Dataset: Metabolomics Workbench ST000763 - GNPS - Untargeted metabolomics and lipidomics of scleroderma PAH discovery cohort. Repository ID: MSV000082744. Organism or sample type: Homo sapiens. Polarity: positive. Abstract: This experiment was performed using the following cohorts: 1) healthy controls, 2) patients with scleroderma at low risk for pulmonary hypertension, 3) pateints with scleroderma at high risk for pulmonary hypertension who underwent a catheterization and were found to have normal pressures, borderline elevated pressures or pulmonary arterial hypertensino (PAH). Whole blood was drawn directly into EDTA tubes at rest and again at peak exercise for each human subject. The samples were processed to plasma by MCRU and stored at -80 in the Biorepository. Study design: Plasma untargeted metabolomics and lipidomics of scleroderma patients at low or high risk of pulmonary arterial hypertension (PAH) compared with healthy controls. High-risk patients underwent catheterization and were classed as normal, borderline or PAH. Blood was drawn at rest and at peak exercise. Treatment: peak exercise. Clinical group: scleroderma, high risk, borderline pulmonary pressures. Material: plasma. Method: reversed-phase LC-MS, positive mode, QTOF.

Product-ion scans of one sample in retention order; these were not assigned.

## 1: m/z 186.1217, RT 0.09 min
|m/z|RelativeIntensity|
|---|---|
|58.0698|24|
|59.0593|71|
|77.0367|36|
|83.9974|28|
|84.0766|28|
|84.9586|29|
|84.9932|164|
|85.0381|359|
|98.0903|31|
|98.9704|31|
|101.1036|202|
|103.0047|21|
|123.0796|46|
|127.0808|1000|
|144.0685|43|
|145.0518|50|
|186.1180|447|

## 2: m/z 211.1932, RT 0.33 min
|m/z|RelativeIntensity|
|---|---|
|59.0612|24|
|70.0633|25|
|74.0960|22|
|80.9711|129|
|84.0834|24|
|88.0731|351|
|88.1093|580|
|98.9808|1000|
|127.0553|80|
|149.0546|32|
|153.0733|21|
|155.0390|108|
|165.0392|52|
|165.1205|33|
|169.0929|104|
|169.1116|25|
|175.1348|22|
|193.0532|41|

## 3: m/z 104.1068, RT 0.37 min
|m/z|RelativeIntensity|
|---|---|
|58.0649|186|
|59.0723|10|
|60.0805|264|
|104.1039|1000|

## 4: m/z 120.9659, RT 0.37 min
|m/z|RelativeIntensity|
|---|---|
|61.0431|303|
|61.0573|41|
|61.0679|161|
|79.9891|107|
|103.1112|121|
|120.9669|1000|

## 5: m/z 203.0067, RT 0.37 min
|m/z|RelativeIntensity|
|---|---|
|82.9988|29|
|104.9965|36|
|120.9671|1000|
|203.0063|886|

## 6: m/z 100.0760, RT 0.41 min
|m/z|RelativeIntensity|
|---|---|
|53.0414|41|
|55.0576|1000|
|56.0519|170|
|82.0671|52|
|83.0875|686|
|100.0772|685|

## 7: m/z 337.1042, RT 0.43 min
|m/z|RelativeIntensity|
|---|---|
|59.0632|9|
|84.0834|13|
|98.0997|15|
|100.1121|23|
|104.9910|9|
|156.1396|68|
|172.9037|12|
|186.9984|15|
|238.1202|185|
|238.1443|14|
|238.1584|23|
|254.1568|14|
|255.0689|51|
|255.1230|14|
|268.9983|24|
|279.0410|8|
|319.1169|16|
|337.1050|1000|

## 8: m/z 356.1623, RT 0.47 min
|m/z|RelativeIntensity|
|---|---|
|55.0577|43|
|83.0868|92|
|88.1110|58|
|100.0777|45|
|100.1126|973|
|135.0826|59|
|147.0644|82|
|203.0049|48|
|227.1263|93|
|303.2348|79|
|315.0964|90|
|321.1674|40|
|321.1953|40|
|321.2433|40|
|339.1161|62|
|339.1635|114|
|339.1833|81|
|356.1629|1000|

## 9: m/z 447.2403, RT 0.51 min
|m/z|RelativeIntensity|
|---|---|
|59.0629|129|
|60.0684|15|
|105.0724|14|
|119.0854|16|
|122.0720|11|
|133.0650|52|
|279.1311|17|
|296.1328|11|
|297.1368|21|
|387.1763|22|
|388.1796|62|
|393.2794|24|
|411.2749|12|
|411.2892|37|
|429.1942|27|
|429.3006|23|
|430.2029|108|
|447.2435|1000|

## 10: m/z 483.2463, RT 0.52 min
|m/z|RelativeIntensity|
|---|---|
|69.0483|282|
|97.0780|1000|
|100.1098|75|
|119.0857|295|
|239.1467|39|
|284.1823|127|
|356.2745|142|
|415.2078|537|
|423.1370|103|
|423.2055|646|
|423.2285|517|
|425.1458|440|
|447.3461|159|
|465.1945|217|
|465.3345|108|
|483.2411|248|

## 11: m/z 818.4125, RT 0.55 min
|m/z|RelativeIntensity|
|---|---|
|119.0856|116|
|135.0801|32|
|267.1217|21|
|281.1379|62|
|387.1800|267|
|404.2067|145|
|415.2112|1000|
|432.2376|468|
|818.4106|247|

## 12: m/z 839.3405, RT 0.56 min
|m/z|RelativeIntensity|
|---|---|
|425.1345|263|
|453.1661|1000|
|839.3360|193|

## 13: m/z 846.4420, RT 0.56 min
|m/z|RelativeIntensity|
|---|---|
|119.0856|136|
|135.0806|58|
|281.1386|126|
|295.1179|40|
|397.2013|42|
|415.2100|1000|
|432.2368|475|
|846.4388|172|

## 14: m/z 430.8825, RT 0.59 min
|m/z|RelativeIntensity|
|---|---|
|119.0867|170|
|133.0660|704|
|136.0816|31|
|279.1272|153|
|297.1337|1000|
|413.1934|310|
|414.2010|243|
|414.2297|54|
|415.2045|314|
|415.2167|571|

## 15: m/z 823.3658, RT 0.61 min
|m/z|RelativeIntensity|
|---|---|
|409.1607|195|
|437.1926|1000|
|823.3677|265|

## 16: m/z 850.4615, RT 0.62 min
|m/z|RelativeIntensity|
|---|---|
|119.0854|213|
|120.0884|122|
|135.0801|60|
|282.1378|52|
|283.1478|47|
|415.2108|345|
|416.2142|712|
|417.2177|1000|
|418.2181|747|
|419.2227|311|
|432.2378|135|
|433.2411|357|
|434.2424|496|
|435.2458|366|
|436.2505|213|
|437.1919|166|
|438.1970|93|
|850.4532|895|

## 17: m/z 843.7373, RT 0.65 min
|m/z|RelativeIntensity|
|---|---|
|135.0750|105|
|415.2078|776|
|416.2297|368|
|429.2382|125|
|429.3230|125|
|430.2301|125|
|432.2449|1000|
|433.2228|63|
|437.1924|587|
|453.1469|192|
|746.5214|246|

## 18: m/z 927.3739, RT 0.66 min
|m/z|RelativeIntensity|
|---|---|
|453.1585|65|
|513.1790|1000|
|867.3597|216|
|927.3854|459|

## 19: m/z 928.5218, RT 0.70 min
|m/z|RelativeIntensity|
|---|---|
|415.2110|61|
|513.1773|96|
|514.1815|109|
|514.3165|1000|
|868.3624|67|

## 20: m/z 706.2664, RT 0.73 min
|m/z|RelativeIntensity|
|---|---|
|119.0854|42|
|129.0682|19|
|135.0823|19|
|158.9767|74|
|275.0399|544|
|290.2698|49|
|291.2766|79|
|292.0641|58|
|292.2729|22|
|415.2137|170|
|432.2469|13|
|437.1966|13|
|706.2706|1000|

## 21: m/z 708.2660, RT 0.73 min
|m/z|RelativeIntensity|
|---|---|
|119.0859|54|
|129.0695|20|
|160.9740|49|
|275.0384|34|
|276.0443|30|
|277.0362|460|
|281.1404|26|
|293.1978|10|
|294.0612|90|
|415.2115|135|
|437.2105|12|
|438.1977|73|
|708.2684|1000|

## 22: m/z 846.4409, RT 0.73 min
|m/z|RelativeIntensity|
|---|---|
|119.0862|119|
|135.0812|41|
|281.1396|99|
|295.1185|28|
|397.2025|30|
|415.2120|1000|
|432.2389|324|
|846.4424|127|

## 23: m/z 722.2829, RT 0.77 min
|m/z|RelativeIntensity|
|---|---|
|129.0713|25|
|160.9742|68|
|275.0402|53|
|276.0444|52|
|277.0355|710|
|306.0750|26|
|307.0810|74|
|308.0781|943|
|437.1941|22|
|453.1533|21|
|660.2532|28|
|722.2839|1000|

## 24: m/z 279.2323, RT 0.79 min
|m/z|RelativeIntensity|
|---|---|
|54.9900|39|
|67.0573|28|
|69.0382|30|
|98.9758|1000|
|111.0461|51|
|133.0649|55|
|149.0235|645|
|158.9977|673|
|159.0330|578|
|163.1137|30|
|173.0499|61|
|183.0378|45|
|201.0463|578|
|205.0866|86|
|219.0213|134|
|219.0547|247|
|219.0903|141|
|279.2312|227|

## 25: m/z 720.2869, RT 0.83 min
|m/z|RelativeIntensity|
|---|---|
|129.0699|20|
|158.9774|52|
|275.0398|607|
|304.3003|182|
|305.3030|156|
|306.0809|1000|
|306.3062|51|
|415.2047|59|
|720.2843|580|

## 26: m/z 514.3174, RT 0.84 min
|m/z|RelativeIntensity|
|---|---|
|55.0576|30|
|83.0872|92|
|100.1133|836|
|119.0863|422|
|133.0648|18|
|135.0807|108|
|281.1390|95|
|295.1178|23|
|397.2015|23|
|415.2120|775|
|512.6799|26|
|514.3151|1000|

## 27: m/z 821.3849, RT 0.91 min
|m/z|RelativeIntensity|
|---|---|
|407.1835|1000|
|437.1938|926|
|821.3872|447|

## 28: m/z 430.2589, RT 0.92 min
|m/z|RelativeIntensity|
|---|---|
|88.1122|31|
|100.1121|46|
|105.0723|26|
|119.0847|35|
|133.0645|901|
|151.0764|34|
|251.1277|769|
|263.1259|62|
|279.1229|159|
|385.1984|141|
|395.1879|40|
|412.2640|39|
|412.3089|22|
|413.1967|289|
|430.2592|1000|

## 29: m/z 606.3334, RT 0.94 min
|m/z|RelativeIntensity|
|---|---|
|100.1129|57|
|101.1138|9|
|102.1284|13|
|192.1355|8|
|331.1295|20|
|387.1892|23|
|395.1006|51|
|433.1506|16|
|451.1647|292|
|544.1623|8|
|550.2682|137|
|589.3262|7|
|606.3291|1000|

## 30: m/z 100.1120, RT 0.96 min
|m/z|RelativeIntensity|
|---|---|
|53.0424|43|
|55.0581|1000|
|83.0879|732|
|100.1144|562|

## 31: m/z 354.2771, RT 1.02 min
|m/z|RelativeIntensity|
|---|---|
|88.0764|134|
|88.1134|1000|
|98.9853|71|
|155.0470|36|
|211.1088|52|
|267.1729|132|
|354.2748|337|

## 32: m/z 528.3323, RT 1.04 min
|m/z|RelativeIntensity|
|---|---|
|83.0875|48|
|89.0614|90|
|100.1118|214|
|119.0825|101|
|133.0842|102|
|177.1116|51|
|371.2263|277|
|387.2574|183|
|429.2233|239|
|441.2265|61|
|457.3658|72|
|466.2053|41|
|468.1761|52|
|475.3728|63|
|493.3927|149|
|511.3764|138|
|511.3968|102|
|528.3315|1000|

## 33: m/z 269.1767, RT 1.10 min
|m/z|RelativeIntensity|
|---|---|
|80.9759|85|
|82.9799|43|
|98.9852|937|
|99.9899|32|
|100.9895|1000|
|155.0455|98|
|156.0501|93|
|157.0504|193|
|212.1142|111|
|213.1156|334|
|269.1767|549|

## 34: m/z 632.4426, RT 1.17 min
|m/z|RelativeIntensity|
|---|---|
|100.1128|200|
|155.0468|20|
|211.1079|41|
|267.1720|142|
|366.2775|1000|
|533.2538|29|
|632.4439|49|

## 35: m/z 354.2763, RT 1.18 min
|m/z|RelativeIntensity|
|---|---|
|88.0768|63|
|88.1136|1000|
|98.9845|72|
|155.0469|35|
|211.1092|49|
|267.1723|123|
|354.2755|364|

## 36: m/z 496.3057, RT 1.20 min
|m/z|RelativeIntensity|
|---|---|
|83.0875|37|
|100.1134|549|
|119.0858|28|
|184.0739|22|
|185.0758|13|
|230.2467|11|
|263.1279|71|
|397.2009|211|
|478.3158|14|
|496.3074|1000|

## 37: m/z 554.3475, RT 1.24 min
|m/z|RelativeIntensity|
|---|---|
|100.1141|108|
|119.0877|56|
|211.2016|19|
|413.2679|293|
|455.2423|89|
|455.2614|27|
|496.3248|68|
|501.4027|20|
|503.1817|26|
|507.2531|47|
|519.3975|40|
|519.4194|54|
|537.3583|22|
|537.4143|22|
|537.4299|24|
|542.3211|73|
|544.3514|17|
|554.3465|1000|

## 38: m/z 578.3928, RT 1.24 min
|m/z|RelativeIntensity|
|---|---|
|104.1077|21|
|184.0732|155|
|502.3287|68|
|520.3398|1000|
|578.3931|136|

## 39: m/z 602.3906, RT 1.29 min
|m/z|RelativeIntensity|
|---|---|
|104.1086|20|
|184.0731|104|
|526.3299|51|
|544.3396|1000|
|602.3948|126|

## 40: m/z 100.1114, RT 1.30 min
|m/z|RelativeIntensity|
|---|---|
|53.0415|41|
|55.0575|1000|
|83.0876|745|
|100.1143|615|

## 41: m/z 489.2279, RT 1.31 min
|m/z|RelativeIntensity|
|---|---|
|59.0633|271|
|59.0859|10|
|119.0826|27|
|120.0877|9|
|133.0661|35|
|133.1017|12|
|134.0658|30|
|231.1102|8|
|249.1079|38|
|250.1178|58|
|309.1715|24|
|310.1725|19|
|384.9678|16|
|416.2179|69|
|472.2831|65|
|489.2259|1000|

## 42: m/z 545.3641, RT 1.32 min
|m/z|RelativeIntensity|
|---|---|
|86.0970|39|
|104.1075|220|
|105.1100|44|
|125.0006|52|
|184.0728|1000|
|185.0767|244|
|527.3326|531|
|543.6100|29|

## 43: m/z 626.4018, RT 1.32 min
|m/z|RelativeIntensity|
|---|---|
|100.1142|20|
|104.1064|46|
|113.0962|137|
|184.0734|96|
|386.2843|23|
|461.1998|61|
|485.2603|21|
|526.3052|53|
|527.2979|179|
|544.3370|25|
|550.3342|50|
|564.3166|27|
|566.2454|27|
|566.3226|23|
|568.3403|1000|
|609.4622|88|
|626.4007|891|

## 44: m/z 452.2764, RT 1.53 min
|m/z|RelativeIntensity|
|---|---|
|55.0604|38|
|83.0863|91|
|100.1134|1000|
|157.0999|26|
|353.1747|39|
|353.2821|51|
|353.3092|103|
|369.2035|39|
|389.3423|266|
|399.3217|41|
|416.3606|56|
|417.3095|70|
|417.3387|177|
|435.1700|36|
|435.3285|43|
|452.2829|817|

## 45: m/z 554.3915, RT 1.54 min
|m/z|RelativeIntensity|
|---|---|
|104.1076|25|
|184.0732|152|
|478.3297|79|
|496.3399|1000|
|554.3947|136|

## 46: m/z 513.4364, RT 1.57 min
|m/z|RelativeIntensity|
|---|---|
|89.0605|182|
|90.0643|40|
|133.0859|342|
|134.0898|97|
|177.1116|131|
|178.1142|48|
|221.1397|25|
|239.1472|52|
|283.1776|41|
|327.2018|845|
|328.2051|1000|
|409.1633|31|
|453.1579|32|
|496.3935|400|
|511.7848|41|

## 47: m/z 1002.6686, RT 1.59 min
|m/z|RelativeIntensity|
|---|---|
|104.1079|9|
|478.3291|8|
|496.3401|57|
|510.3571|11|
|518.3220|49|
|754.9901|14|
|991.6713|154|
|1002.6550|1000|

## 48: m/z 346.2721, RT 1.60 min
|m/z|RelativeIntensity|
|---|---|
|83.0893|18|
|98.9847|289|
|100.1132|79|
|111.0414|21|
|133.0982|29|
|161.1347|25|
|174.9898|191|
|176.9900|138|
|186.9955|20|
|251.0008|99|
|252.9983|115|
|293.2237|85|
|329.0052|567|
|329.0826|36|
|329.1038|63|
|329.1678|27|
|329.2510|81|
|346.2717|1000|

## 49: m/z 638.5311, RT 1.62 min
|m/z|RelativeIntensity|
|---|---|
|83.0869|12|
|100.1128|105|
|177.1100|13|
|184.0716|108|
|296.0606|18|
|371.2268|11|
|419.1881|11|
|478.2539|11|
|478.2695|30|
|478.3110|20|
|496.3374|141|
|534.2811|243|
|539.4332|24|
|578.3796|19|
|580.3497|25|
|580.3834|19|
|620.3837|14|
|638.5245|1000|

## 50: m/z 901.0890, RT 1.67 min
|m/z|RelativeIntensity|
|---|---|
|104.1093|166|
|425.2059|234|
|459.2477|24|
|496.3564|51|
|518.2870|52|
|518.3182|1000|
|519.3279|311|
|546.3416|106|
|773.9672|221|
|901.0813|864|

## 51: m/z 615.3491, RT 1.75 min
|m/z|RelativeIntensity|
|---|---|
|59.0636|57|
|89.0614|66|
|133.0861|124|
|134.0890|33|
|177.1106|70|
|178.1153|22|
|221.1398|33|
|328.2025|24|
|415.2534|383|
|416.2562|437|
|544.3383|28|
|554.1682|23|
|555.3430|52|
|556.1662|31|
|574.3439|25|
|598.4637|108|
|613.5319|39|
|615.3453|1000|

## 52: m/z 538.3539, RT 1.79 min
|m/z|RelativeIntensity|
|---|---|
|100.1127|247|
|259.0126|329|
|263.1282|64|
|305.1805|59|
|391.3631|107|
|437.1756|53|
|439.2455|285|
|465.1814|170|
|478.1877|280|
|480.3447|961|
|485.3934|70|
|497.2736|153|
|503.4128|247|
|521.1746|53|
|521.2369|83|
|521.4173|237|
|532.3326|121|
|538.3500|1000|

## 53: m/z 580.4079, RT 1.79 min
|m/z|RelativeIntensity|
|---|---|
|104.1076|24|
|184.0731|109|
|504.3412|77|
|522.3551|1000|
|580.4072|156|

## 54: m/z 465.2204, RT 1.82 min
|m/z|RelativeIntensity|
|---|---|
|119.0863|92|
|167.0590|38|
|195.1060|49|
|197.0719|82|
|213.0556|76|
|220.1231|299|
|223.1428|151|
|225.0715|90|
|235.1479|1000|
|237.1611|226|
|259.0160|89|
|281.1081|156|
|313.1324|110|
|331.1463|456|
|405.1713|39|
|412.3221|32|
|430.0980|32|
|448.3476|49|

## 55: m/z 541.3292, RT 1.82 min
|m/z|RelativeIntensity|
|---|---|
|104.1078|83|
|163.1140|38|
|184.0775|32|
|185.0707|26|
|219.1749|165|
|321.2070|27|
|445.2081|79|
|445.2807|25|
|457.1967|84|
|483.3553|39|
|483.3712|48|
|488.4175|26|
|504.3412|95|
|504.3727|32|
|505.4287|37|
|511.7865|29|
|523.4344|120|
|541.3304|1000|

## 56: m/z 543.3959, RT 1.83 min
|m/z|RelativeIntensity|
|---|---|
|100.1117|7|
|104.1085|8|
|105.1084|7|
|280.9934|21|
|338.2695|7|
|444.2187|11|
|483.2031|41|
|483.2501|11|
|484.2449|56|
|484.2614|17|
|485.2586|31|
|487.1601|261|
|492.3447|9|
|502.2896|17|
|504.3441|13|
|525.3864|33|
|541.6693|10|
|543.4003|1000|

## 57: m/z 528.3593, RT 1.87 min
|m/z|RelativeIntensity|
|---|---|
|89.0576|9|
|104.1083|36|
|131.0079|9|
|133.0861|20|
|161.0167|20|
|177.1142|11|
|219.0547|21|
|327.2019|28|
|328.2065|57|
|329.2070|46|
|339.2888|34|
|353.1233|11|
|425.2617|28|
|469.2921|342|
|487.2038|126|
|511.3878|10|
|511.4101|24|
|528.3629|1000|

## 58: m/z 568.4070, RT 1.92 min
|m/z|RelativeIntensity|
|---|---|
|104.1081|21|
|184.0735|112|
|492.3449|67|
|510.3546|1000|
|568.4075|134|

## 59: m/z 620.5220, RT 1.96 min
|m/z|RelativeIntensity|
|---|---|
|88.1133|44|
|100.1128|136|
|119.0853|26|
|132.1402|70|
|184.0743|100|
|213.0518|90|
|259.0132|224|
|331.1304|29|
|409.1205|64|
|465.1815|1000|
|503.4187|29|
|521.2398|205|
|521.4130|35|
|532.2928|28|
|533.2821|75|
|560.3021|37|
|560.3708|32|
|620.5251|382|

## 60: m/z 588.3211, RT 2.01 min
|m/z|RelativeIntensity|
|---|---|
|83.0866|19|
|100.1131|209|
|244.9974|13|
|321.0296|14|
|377.0924|60|
|433.1541|432|
|489.2164|15|
|532.2602|21|
|588.3211|1000|
